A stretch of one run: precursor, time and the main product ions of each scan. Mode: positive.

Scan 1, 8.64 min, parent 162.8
88.8 (12), 104.7 (9), 106.7 (97), 116.8 (9), 118.7 (25), 130.7 (21), 131.6 (12), 135.7 (13), 139.9 (12), 144.8 (13), 148.3 (31), 149.5 (13), 150.2 (7), 162.8 (100)

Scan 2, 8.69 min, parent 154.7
58.7 (12), 72.8 (5), 82.9 (10), 94.5 (10), 98.9 (11), 112.8 (6), 117.0 (5), 133.9 (23), 135.7 (11), 136.8 (100), 140.6 (67), 154.8 (48)

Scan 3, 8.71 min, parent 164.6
102.5 (8), 104.7 (6), 106.6 (19), 117.5 (8), 119.4 (5), 120.6 (6), 122.7 (5), 131.7 (19), 132.7 (45), 133.5 (38), 146.6 (18), 149.7 (35), 150.5 (100), 164.9 (17)

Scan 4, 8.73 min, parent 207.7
97.0 (35), 119.6 (10), 128.5 (23), 131.6 (17), 149.4 (16), 150.2 (13), 157.8 (11), 161.3 (6), 175.5 (33), 184.1 (32), 188.7 (22), 189.9 (10), 190.5 (66), 193.3 (100)

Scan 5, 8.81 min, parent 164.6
101.6 (10), 104.7 (67), 117.8 (11), 118.8 (23), 120.8 (20), 131.4 (26), 132.1 (56), 132.7 (93), 133.4 (41), 136.8 (9), 146.7 (49), 149.5 (100), 150.5 (99), 164.7 (67)

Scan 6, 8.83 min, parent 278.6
127.4 (28), 148.7 (68), 166.6 (64), 176.0 (9), 204.3 (100), 222.7 (12), 232.6 (62), 245.9 (7), 250.4 (6), 260.4 (26), 264.4 (22), 278.7 (70)

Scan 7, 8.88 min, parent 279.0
148.9 (50), 166.6 (84), 180.6 (5), 183.5 (3), 204.5 (100), 230.7 (13), 236.1 (4), 249.4 (7), 251.9 (2), 260.9 (8), 262.3 (5), 264.1 (13), 265.5 (8), 278.8 (9)

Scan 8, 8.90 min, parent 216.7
90.6 (24), 93.3 (6), 110.7 (26), 146.5 (13), 169.7 (15), 171.0 (24), 178.9 (8), 180.8 (12), 184.4 (46), 185.9 (21), 188.3 (6), 198.7 (100), 202.8 (6), 216.8 (31)

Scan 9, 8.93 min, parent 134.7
44.6 (7), 72.6 (63), 88.6 (100), 92.6 (28), 101.5 (18), 106.7 (24), 115.4 (28), 116.8 (45), 119.3 (27), 120.6 (10), 124.7 (12), 134.5 (20)

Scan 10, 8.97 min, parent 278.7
80.4 (13), 148.6 (25), 166.6 (70), 200.6 (10), 203.4 (5), 204.5 (100), 216.0 (15), 234.4 (11), 237.3 (3), 243.1 (35), 245.7 (4), 260.7 (38), 263.1 (34), 278.5 (68)

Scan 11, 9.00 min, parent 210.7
94.4 (6), 122.6 (7), 136.9 (11), 140.5 (8), 148.8 (62), 164.7 (20), 166.6 (22), 178.7 (25), 182.9 (12), 192.7 (100), 193.5 (3), 195.5 (7), 196.4 (13), 210.8 (33)

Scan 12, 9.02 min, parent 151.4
44.2 (17), 93.0 (16), 106.9 (58), 109.8 (100), 114.8 (9), 117.8 (9), 122.9 (32), 132.9 (72), 133.9 (93), 134.7 (66), 151.7 (83)

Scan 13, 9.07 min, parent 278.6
84.6 (5), 111.1 (5), 148.8 (25), 166.6 (17), 203.0 (12), 204.3 (100), 206.9 (18), 218.2 (5), 251.1 (26), 256.5 (18), 261.0 (4), 263.4 (12), 264.6 (20), 278.3 (10)

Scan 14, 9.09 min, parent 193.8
58.9 (8), 73.8 (2), 144.2 (4), 147.7 (4), 157.9 (3), 160.5 (5), 161.6 (70), 176.5 (7), 179.6 (100), 192.0 (8), 193.9 (5)

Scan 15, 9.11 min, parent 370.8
146.6 (8), 258.8 (3), 284.1 (12), 310.8 (8), 326.5 (3), 354.7 (100)

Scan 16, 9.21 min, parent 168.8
70.6 (5), 94.1 (7), 99.2 (8), 108.7 (33), 122.6 (14), 135.6 (5), 140.9 (5), 150.7 (100), 154.4 (24), 168.8 (27)

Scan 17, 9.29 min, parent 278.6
147.2 (26), 148.9 (90), 166.5 (65), 186.4 (19), 204.5 (100), 205.2 (21), 232.5 (17), 236.1 (18), 243.0 (33), 246.6 (38), 260.8 (13), 262.6 (16), 264.0 (38), 264.7 (14)

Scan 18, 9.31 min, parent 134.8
44.6 (5), 72.6 (40), 88.6 (100), 92.7 (14), 102.3 (14), 104.4 (15), 106.7 (38), 116.6 (43), 118.4 (8), 119.6 (5), 134.9 (9)

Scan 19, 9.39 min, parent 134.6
42.8 (9), 44.5 (8), 72.6 (69), 88.7 (85), 96.1 (25), 106.8 (24), 111.5 (18), 115.6 (32), 116.6 (100), 118.5 (25), 119.5 (20), 120.4 (28), 124.5 (9), 134.8 (26)

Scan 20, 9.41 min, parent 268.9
96.7 (32), 195.4 (50), 210.8 (43), 232.7 (98), 236.5 (50), 240.8 (22), 250.1 (86), 250.8 (100), 254.1 (77), 260.7 (83), 268.9 (88)

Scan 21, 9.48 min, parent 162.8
56.8 (6), 59.3 (3), 88.8 (6), 104.7 (16), 105.4 (10), 106.6 (47), 118.7 (33), 130.7 (5), 144.6 (24), 146.4 (5), 148.5 (47), 149.6 (5), 152.4 (5), 162.8 (100)

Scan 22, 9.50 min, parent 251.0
96.5 (13), 116.4 (16), 138.8 (57), 142.7 (8), 162.8 (17), 196.0 (45), 202.8 (8), 218.9 (16), 224.7 (31), 230.6 (10), 232.8 (79), 236.1 (100), 237.6 (8), 250.8 (23)

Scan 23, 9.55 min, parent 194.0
116.3 (4), 149.5 (4), 161.6 (94), 176.7 (6), 178.6 (13), 179.5 (100), 193.9 (9)

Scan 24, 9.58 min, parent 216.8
110.7 (28), 112.9 (19), 128.4 (14), 154.8 (12), 159.7 (9), 184.8 (9), 187.8 (7), 198.7 (100), 200.7 (8), 201.4 (6), 202.6 (20), 209.4 (8), 214.5 (7), 216.9 (16)

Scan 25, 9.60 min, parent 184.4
85.8 (16), 96.5 (41), 123.8 (16), 128.5 (14), 139.7 (15), 142.0 (14), 152.6 (22), 154.7 (99), 155.8 (77), 156.6 (26), 166.1 (15), 166.7 (100)

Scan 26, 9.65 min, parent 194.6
88.7 (11), 132.3 (15), 148.2 (12), 152.9 (5), 161.6 (100), 162.5 (19), 166.8 (10), 168.8 (12), 175.6 (19), 176.7 (74), 178.8 (14), 179.5 (94), 180.5 (5), 192.9 (3)

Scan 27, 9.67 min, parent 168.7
106.5 (15), 108.8 (7), 121.8 (3), 133.0 (12), 138.4 (3), 149.6 (10), 150.6 (100), 154.6 (6), 168.8 (14)

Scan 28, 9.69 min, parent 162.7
89.5 (9), 104.7 (13), 105.6 (11), 106.7 (65), 116.7 (7), 118.6 (13), 129.5 (4), 130.7 (16), 144.5 (17), 145.5 (5), 147.6 (17), 148.5 (16), 152.7 (4), 162.9 (100)

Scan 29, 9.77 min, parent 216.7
106.9 (14), 110.6 (48), 128.2 (25), 130.9 (25), 142.8 (29), 146.4 (27), 153.9 (15), 155.4 (14), 174.6 (19), 184.8 (21), 197.9 (41), 198.6 (100), 202.3 (11), 217.0 (58)

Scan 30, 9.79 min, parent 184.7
84.8 (16), 107.0 (9), 127.5 (19), 128.5 (21), 140.8 (10), 147.8 (20), 152.2 (8), 152.9 (9), 155.1 (83), 155.7 (18), 162.3 (8), 166.7 (100), 167.8 (15), 184.8 (50)

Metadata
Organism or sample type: Pseudomonas aeruginosa
Acquired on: LCQ Advantage
Preparation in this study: Culture extracts fractionated into seven fractions (A-G), each run in triplicate; LC-MS/MS on an LCQ Advantage ion trap.
Sample: strain: PA14; treatment: untreated
Project: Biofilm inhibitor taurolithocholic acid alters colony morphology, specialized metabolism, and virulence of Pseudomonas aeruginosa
